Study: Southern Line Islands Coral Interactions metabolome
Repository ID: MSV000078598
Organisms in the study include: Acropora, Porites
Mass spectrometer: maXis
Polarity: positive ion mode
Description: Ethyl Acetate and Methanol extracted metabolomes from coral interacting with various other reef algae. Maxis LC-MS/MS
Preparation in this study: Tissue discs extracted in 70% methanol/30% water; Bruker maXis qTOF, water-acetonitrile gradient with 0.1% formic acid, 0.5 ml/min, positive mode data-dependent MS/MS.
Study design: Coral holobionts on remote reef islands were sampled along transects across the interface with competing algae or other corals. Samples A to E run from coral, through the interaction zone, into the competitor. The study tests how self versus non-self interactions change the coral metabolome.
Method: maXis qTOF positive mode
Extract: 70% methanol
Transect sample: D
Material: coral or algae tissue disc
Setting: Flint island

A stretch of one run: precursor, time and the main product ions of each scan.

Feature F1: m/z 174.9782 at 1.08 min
156.961=1000
138.951=573
120.953=325
134.974=299
124.972=255
122.951=248
106.991=242
157.966=236
101.958=229
134.942=223

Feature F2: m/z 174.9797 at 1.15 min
158.968=1000
138.952=861
156.965=749
120.942=384
105.950=351
100.956=311
122.949=232
140.954=179
146.971=172

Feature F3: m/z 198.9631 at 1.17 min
156.963=1000
174.968=819
174.973=724
180.972=609
108.085=552
175.974=495
102.956=467
92.054=428
158.979=381
168.917=352

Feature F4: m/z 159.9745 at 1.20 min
115.055=1000
101.948=400
103.053=355

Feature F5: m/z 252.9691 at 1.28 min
236.952=1000
234.946=722
198.930=713
185.986=487
240.942=487
191.937=443
113.941=435
199.926=435
173.933=426
195.970=400

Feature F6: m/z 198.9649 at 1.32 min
174.971=1000
156.965=944
138.950=774
134.938=352
176.936=345
97.969=331
157.960=324
128.957=303
146.933=303
128.061=282

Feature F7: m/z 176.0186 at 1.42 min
156.962=1000
114.058=448
111.961=368
140.957=360
172.962=312
125.003=304
138.952=304
120.948=256
158.957=248
158.974=240

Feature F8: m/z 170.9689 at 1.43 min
116.931=1000
117.932=1000
148.949=637
152.953=561
154.947=417
120.924=396
134.939=396
128.963=385
135.914=253

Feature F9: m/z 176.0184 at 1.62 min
138.950=1000
115.969=572
120.956=566
152.957=358
94.901=327
148.110=277
139.954=271
122.948=264
140.955=258
98.986=251

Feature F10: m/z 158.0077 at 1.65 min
133.980=1000
97.960=704
130.073=469
142.982=459
134.945=439
135.940=418
116.059=398
140.942=388
152.950=388
105.948=367

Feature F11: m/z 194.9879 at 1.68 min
156.972=1000
156.957=936
138.954=893
174.971=828
152.962=581
120.944=441
136.921=409
108.960=355
136.972=355
170.967=344

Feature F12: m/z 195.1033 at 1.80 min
156.968=1000
134.942=727
143.947=509
162.972=482
106.962=455
140.951=436
168.979=400
154.987=391
192.978=382
95.083=364

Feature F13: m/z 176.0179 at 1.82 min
156.960=1000
138.952=592
110.005=448
157.966=416
110.066=400
128.061=376
124.974=368
120.943=360
140.958=360
168.969=352

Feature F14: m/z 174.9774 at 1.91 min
138.952=1000
116.983=736
140.959=573
152.952=464
106.997=427
90.905=409
54.994=400
158.968=391
156.964=382
134.944=364

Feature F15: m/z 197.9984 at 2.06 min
156.963=1000
174.972=912
138.961=503
158.969=415
122.955=371
157.001=289
154.992=283
131.020=277
180.079=271
144.944=264

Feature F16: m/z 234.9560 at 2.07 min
198.932=1000
189.154=421
178.949=395
136.921=377
205.946=368
158.922=342
230.903=342
157.076=324
224.879=324
166.955=307

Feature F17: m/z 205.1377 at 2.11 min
138.966=1000
115.969=790
174.945=430
121.913=412
133.926=404
86.951=395
148.949=395
152.972=368
164.967=333
95.087=324

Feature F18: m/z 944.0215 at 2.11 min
793.741=1000
120.935=930
814.664=930
734.644=768
734.742=675
761.579=675
754.308=372
797.576=349
121.021=233

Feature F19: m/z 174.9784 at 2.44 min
156.963=1000
150.007=944
117.983=875
134.939=819
107.998=750
139.947=708
139.963=708
158.005=681
106.991=666
133.979=666

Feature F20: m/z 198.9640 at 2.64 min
174.970=1000
156.960=924
175.973=490
118.947=379
152.964=352
115.051=345
138.952=338
176.965=338
176.986=338
177.153=317

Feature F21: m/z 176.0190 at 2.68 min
156.965=1000
116.930=365
157.965=276
138.953=271
128.061=265
116.983=247
140.949=247
94.997=241
110.920=235
141.962=235

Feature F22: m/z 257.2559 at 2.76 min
218.927=1000
168.925=577
176.938=577
174.914=536
125.072=474
173.915=454
201.912=443
103.055=433
180.076=412
254.965=402

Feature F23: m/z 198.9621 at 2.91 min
156.963=1000
140.960=535
174.971=465
176.989=382
157.962=338
113.944=306
119.034=280
175.965=280
138.949=268
131.946=248

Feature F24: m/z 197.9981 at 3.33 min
156.961=1000
138.953=906
120.954=844
174.980=500
116.931=469
156.919=398
136.945=383
140.951=375
175.968=359
154.908=352

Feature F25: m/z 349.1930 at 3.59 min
238.136=1000
119.084=742
183.123=710
221.066=677
219.011=661
330.391=661
195.060=645
214.910=645
265.817=629
178.116=597

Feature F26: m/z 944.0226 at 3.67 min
107.973=1000
792.644=836
135.004=816
761.180=735
717.213=694
143.832=510
348.196=408
935.679=408
713.221=388
325.184=347

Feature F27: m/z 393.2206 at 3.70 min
149.022=1000
186.908=528
379.377=509
59.038=491
260.869=463
267.015=463
263.137=444
140.062=426
315.378=407
354.894=407

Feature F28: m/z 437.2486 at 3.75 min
360.862=1000
371.879=942
329.881=923
252.132=904
307.950=865
325.177=827
258.003=769
368.891=750
338.859=731
435.267=731

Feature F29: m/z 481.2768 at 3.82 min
479.245=1000
342.880=855
181.034=839
438.229=758
235.236=709
332.859=693
338.907=693
291.863=645
479.282=613
189.162=581

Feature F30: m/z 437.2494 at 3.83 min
351.871=1000
355.209=982
352.854=946
359.884=928
399.693=928
337.849=893
211.137=821
360.858=804
287.149=786
318.902=786

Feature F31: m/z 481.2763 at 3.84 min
205.131=1000
102.015=647
286.856=612
246.916=577
379.843=529
382.926=529
425.938=529
387.845=506
175.119=494
327.882=482

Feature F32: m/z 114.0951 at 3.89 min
104.954=1000

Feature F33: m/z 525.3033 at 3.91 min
466.382=1000
335.227=964
403.845=964
316.872=873
291.808=855
380.006=836
294.367=818
459.838=782
334.848=763
430.889=763

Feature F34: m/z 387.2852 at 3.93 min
178.115=1000
205.130=767
274.931=578
265.992=474
210.091=422
206.144=414
238.876=396
309.822=396
276.124=388
195.066=371

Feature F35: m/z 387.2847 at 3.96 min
205.130=1000
178.119=430
206.131=355
311.882=243
311.854=234
128.000=229
149.017=220
207.110=215
256.917=206
281.885=206

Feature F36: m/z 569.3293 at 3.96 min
567.319=1000
460.944=783
301.316=753
165.087=681
284.185=667
407.815=652
501.322=594
417.018=565
201.119=551
321.159=551

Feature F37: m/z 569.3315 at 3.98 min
419.958=1000
474.325=845
345.039=793
141.105=707
464.356=707
205.138=689
387.857=689
506.725=689
539.852=689
249.101=655

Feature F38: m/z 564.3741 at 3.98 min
325.174=1000
133.084=978
265.117=978
453.501=978
177.113=933
185.100=933
455.529=889
279.095=867
160.953=800
438.900=800

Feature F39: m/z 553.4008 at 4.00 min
535.378=1000
518.383=368
536.353=330
362.331=286
319.226=280
323.235=280
147.122=264
353.248=253
481.376=253
500.345=253

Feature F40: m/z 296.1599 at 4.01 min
185.111=1000
294.176=459
167.011=434
243.892=402
199.044=385
212.937=377
221.066=353
214.917=328
127.041=320
163.109=320

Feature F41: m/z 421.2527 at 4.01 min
351.890=1000
320.888=791
314.337=761
110.070=746
332.816=731
339.358=672
318.884=612
403.258=612
120.077=597
286.886=567

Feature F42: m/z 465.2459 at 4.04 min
290.885=1000
391.436=947
463.266=930
125.099=860
317.362=842
463.208=842
208.991=754
358.387=737
332.845=719
203.091=702

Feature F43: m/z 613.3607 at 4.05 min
566.770=1000
409.993=980
440.792=980
520.809=980
407.856=960
203.038=940
580.173=920
136.073=900
413.920=860
257.128=840

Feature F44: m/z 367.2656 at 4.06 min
185.113=1000
205.124=524
326.198=359
186.121=352
133.085=338
131.088=331
189.048=317
318.867=317
217.157=297
259.887=297

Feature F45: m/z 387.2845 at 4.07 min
205.132=1000
178.119=217
179.122=128
206.134=125
169.106=89
223.142=85
246.904=85
292.904=74
149.027=72
194.993=72

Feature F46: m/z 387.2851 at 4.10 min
205.131=1000
178.118=362
206.134=185
353.370=55
359.363=49
103.952=46
91.129=44
273.145=43
197.785=42
278.935=42

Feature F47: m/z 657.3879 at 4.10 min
133.085=1000
377.059=555
535.265=466
424.846=455
583.807=444
517.312=411
534.648=400
547.267=400
572.732=400
643.617=400

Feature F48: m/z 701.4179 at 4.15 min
187.104=1000
636.612=982
300.163=877
399.915=860
206.134=790
430.897=754
439.847=754
241.065=649
517.298=631
599.335=631

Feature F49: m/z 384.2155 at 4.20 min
205.131=1000
183.149=172
178.121=160
156.138=66
206.132=51

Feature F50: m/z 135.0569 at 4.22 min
121.087=1000
88.953=371
116.929=210

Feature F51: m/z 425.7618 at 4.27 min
177.108=1000
306.848=644
283.146=621
407.204=563
136.089=552
151.099=529
177.029=517
315.194=517
360.854=517
108.046=494

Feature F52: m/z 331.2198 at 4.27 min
329.025=1000
184.116=947
118.076=875
238.938=750
294.886=750
216.978=732
268.207=625
119.084=607
171.139=589
212.103=589

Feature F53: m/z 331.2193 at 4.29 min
329.198=1000
253.930=869
224.903=724
242.907=724
297.273=710
174.125=637
140.069=608
178.913=594
195.068=594
231.896=594

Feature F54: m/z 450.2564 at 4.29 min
447.735=1000
177.111=824
430.191=692
448.243=670
205.138=626
351.878=615
360.900=615
348.136=571
447.249=571
447.305=571

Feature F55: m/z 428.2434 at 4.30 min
406.409=1000
342.227=889
133.084=873
352.241=857
384.336=714
406.004=714
102.063=666
113.023=666
169.054=666
177.111=651

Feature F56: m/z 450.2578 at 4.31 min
177.107=1000
286.986=923
140.144=861
345.796=846
352.651=846
412.696=846
447.236=815
305.133=785
144.075=769
376.869=738

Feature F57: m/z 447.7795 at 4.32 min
370.249=1000
146.094=935
166.094=935
440.878=836
177.117=771
411.718=754
387.875=721
400.851=721
413.283=721
221.006=688

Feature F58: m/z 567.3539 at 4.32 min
239.134=1000
365.108=788
355.134=730
453.822=730
452.810=712
440.824=673
235.104=654
387.468=654
547.354=654
361.031=616

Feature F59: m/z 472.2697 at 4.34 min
166.089=1000
470.729=923
155.098=877
199.122=861
363.862=861
357.068=784
210.119=769
342.827=769
390.376=769
297.146=739

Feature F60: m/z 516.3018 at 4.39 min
166.086=1000
133.085=689
353.669=622
256.901=578
436.855=578
232.123=567
465.820=555
499.514=544
454.858=534
144.075=522

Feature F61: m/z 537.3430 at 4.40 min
177.116=1000
391.285=889
166.081=796
369.197=778
288.837=759
501.255=759
535.296=759
394.872=722
363.126=704
428.126=704

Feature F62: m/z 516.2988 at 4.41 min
271.125=1000
376.368=986
299.155=849
328.758=767
509.965=753
124.081=699
120.066=671
407.345=671
401.298=630
402.068=630

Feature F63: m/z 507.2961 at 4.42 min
144.078=1000
422.814=949
410.501=848
450.134=848
169.021=780
189.042=780
306.845=780
471.193=780
199.008=746
432.809=746

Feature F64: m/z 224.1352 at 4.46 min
116.930=1000
138.965=547
150.089=547
206.057=460
133.965=445
137.963=358
194.077=336
101.952=328
164.114=328
195.082=307

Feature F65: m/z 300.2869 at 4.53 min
140.143=1000
209.149=290
264.246=276
236.943=252
230.927=238
254.032=238
120.064=234
188.864=229
197.897=229
236.171=229

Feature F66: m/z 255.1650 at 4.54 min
198.929=1000
252.943=562
234.944=490
131.090=445
216.943=426
94.065=368
120.957=361
210.126=297
132.083=264
155.084=264

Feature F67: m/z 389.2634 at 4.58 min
167.075=1000
206.131=982
249.892=982
284.866=964
358.181=964
333.040=945
338.375=927
325.119=909
109.066=891
196.932=873

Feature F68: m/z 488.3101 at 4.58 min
413.274=1000
338.829=879
485.744=879
365.838=845
371.782=793
256.935=758
413.246=724
411.831=689
452.268=689
361.886=655

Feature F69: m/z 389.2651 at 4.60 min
225.912=1000
290.127=871
224.032=855
245.055=806
302.107=806
164.923=774
226.904=774
229.158=758
206.045=742
260.891=742

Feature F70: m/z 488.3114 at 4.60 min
180.956=1000
332.880=936
413.268=936
446.862=822
485.757=758
393.828=710
218.902=693
247.241=678
466.403=645
368.894=629

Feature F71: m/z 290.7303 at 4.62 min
160.129=1000
173.136=688
170.953=645
272.711=570
153.090=505
179.001=505
237.117=505
209.082=495
152.967=473
165.115=473

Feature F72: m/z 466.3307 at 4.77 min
337.253=1000
412.284=633
227.143=521
213.163=385
413.285=342
158.081=298
309.255=267
319.243=262
241.192=248
355.264=248

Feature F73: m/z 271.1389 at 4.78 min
242.201=1000
164.122=982
194.105=947
188.144=912
171.105=860
233.934=860
160.121=825
134.168=807
201.006=790
220.939=772

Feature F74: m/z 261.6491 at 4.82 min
244.933=1000
136.926=765
186.008=765
151.046=735
214.954=721
225.934=691
212.939=662
224.879=662
108.044=647
179.130=647

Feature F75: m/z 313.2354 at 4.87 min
185.119=1000
212.143=605
258.899=554
254.829=496
294.917=479
186.127=462
130.947=454
185.894=437
198.120=428
268.216=428

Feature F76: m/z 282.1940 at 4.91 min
184.112=1000
212.143=315
169.093=231
185.116=231
171.105=216
188.137=209
149.020=187
184.046=187
141.071=179
131.083=172

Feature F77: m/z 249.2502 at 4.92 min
135.078=1000
199.151=913
105.073=844
135.051=844
184.962=844
191.128=844
133.929=810
136.052=810
183.938=810
151.112=758

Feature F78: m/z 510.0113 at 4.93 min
507.796=1000
376.874=667
191.133=653
431.349=653
442.902=653
410.352=639
441.502=625
507.295=625
420.073=611
229.144=597

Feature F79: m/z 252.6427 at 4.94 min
216.941=1000
134.099=887
197.920=855
139.072=839
187.210=839
101.950=791
140.112=791
153.988=791
196.877=742
234.956=742

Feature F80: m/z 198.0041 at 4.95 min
156.969=1000
138.956=547
120.952=352
107.084=328
174.980=328
138.924=320
176.989=320
133.101=312
157.970=312
165.016=305

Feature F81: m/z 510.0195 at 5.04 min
472.253=1000
97.069=865
474.264=784
160.118=743
487.242=703
209.129=649
316.932=622
235.123=608
395.229=595
453.509=595

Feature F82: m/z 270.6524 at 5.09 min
202.103=1000
208.111=846
244.134=830
265.201=830
107.089=815
183.026=800
195.889=800
148.006=785
161.130=754
139.016=723

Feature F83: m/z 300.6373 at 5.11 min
235.132=1000
185.132=793
230.120=514
248.131=478
255.127=459
269.918=450
181.079=441
201.093=441
253.136=432
194.169=423

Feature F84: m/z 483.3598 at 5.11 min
412.282=1000
264.174=404
337.252=338
127.944=242
432.208=242
295.200=237
370.882=237
135.113=222
343.842=222
131.086=217

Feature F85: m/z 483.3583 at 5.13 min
337.250=1000
199.148=473
158.077=408
227.143=380
412.280=353
252.170=272
351.378=272
319.182=250
412.325=245
115.072=239

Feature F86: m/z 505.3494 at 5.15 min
315.195=1000
272.941=842
135.053=825
470.527=755
109.970=737
418.088=702
236.128=667
285.139=649
365.352=649
391.199=649

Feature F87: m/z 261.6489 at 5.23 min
222.130=1000
107.084=839
96.906=699
228.114=656
253.214=624
172.130=613
192.986=613
212.928=570
213.130=559
108.087=548

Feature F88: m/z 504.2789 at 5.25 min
366.174=1000
487.251=1000
271.834=982
486.302=930
330.145=807
286.148=790
272.038=737
342.872=737
251.185=701
260.088=666

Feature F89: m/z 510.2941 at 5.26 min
273.158=1000
131.051=982
211.154=965
283.143=912
320.742=877
393.035=877
508.432=825
342.920=807
349.214=807
156.012=789

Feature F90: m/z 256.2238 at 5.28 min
172.123=1000
189.006=584
179.136=574
152.121=546
242.215=519
136.084=500
161.102=482
212.905=472
239.083=463
180.135=454

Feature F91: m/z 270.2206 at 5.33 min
219.088=1000
237.100=391
127.002=315
188.924=315
93.058=272
199.159=272
200.952=272
163.119=266
139.093=261
193.129=261

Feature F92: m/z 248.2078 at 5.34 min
171.115=1000
201.076=365
219.092=321
138.091=297
172.121=297
158.122=222
164.122=210
185.126=200
183.067=186
220.094=162

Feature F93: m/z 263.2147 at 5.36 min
201.080=1000
179.115=929
183.069=709
253.208=670
186.134=662
237.103=653
261.134=653
175.088=496
182.992=496
219.089=496

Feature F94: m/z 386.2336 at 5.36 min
237.099=1000
219.086=631
201.077=562
198.217=526
202.085=456
183.069=430
99.042=421
205.136=412
141.056=395
354.235=395

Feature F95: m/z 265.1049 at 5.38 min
217.923=1000
157.141=569
201.074=509
162.086=457
206.149=457
234.954=457
110.099=396
139.984=396
164.929=396
235.951=396

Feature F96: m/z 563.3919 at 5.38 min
223.140=1000
439.885=1000
321.052=963
441.163=944
120.083=889
431.436=889
368.888=759
105.065=722
289.142=722
524.266=704

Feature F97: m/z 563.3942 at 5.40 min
320.115=1000
335.136=880
205.013=860
135.055=840
434.803=840
381.976=801
379.909=780
505.256=760
137.133=720
217.157=720

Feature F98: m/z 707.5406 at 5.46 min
689.505=1000
469.329=883
499.349=848
495.886=674
562.871=663
471.101=639
279.118=593
582.234=581
435.329=570
173.092=558

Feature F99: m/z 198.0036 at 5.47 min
138.950=1000
156.965=321
120.952=295
121.102=264
138.967=264
160.922=254
96.937=249
181.913=249
116.976=212
157.947=212

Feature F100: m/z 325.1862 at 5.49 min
247.212=1000
246.194=645
246.199=616
135.050=602
171.128=442
129.074=413
311.218=391
244.919=377
290.223=377
190.135=370
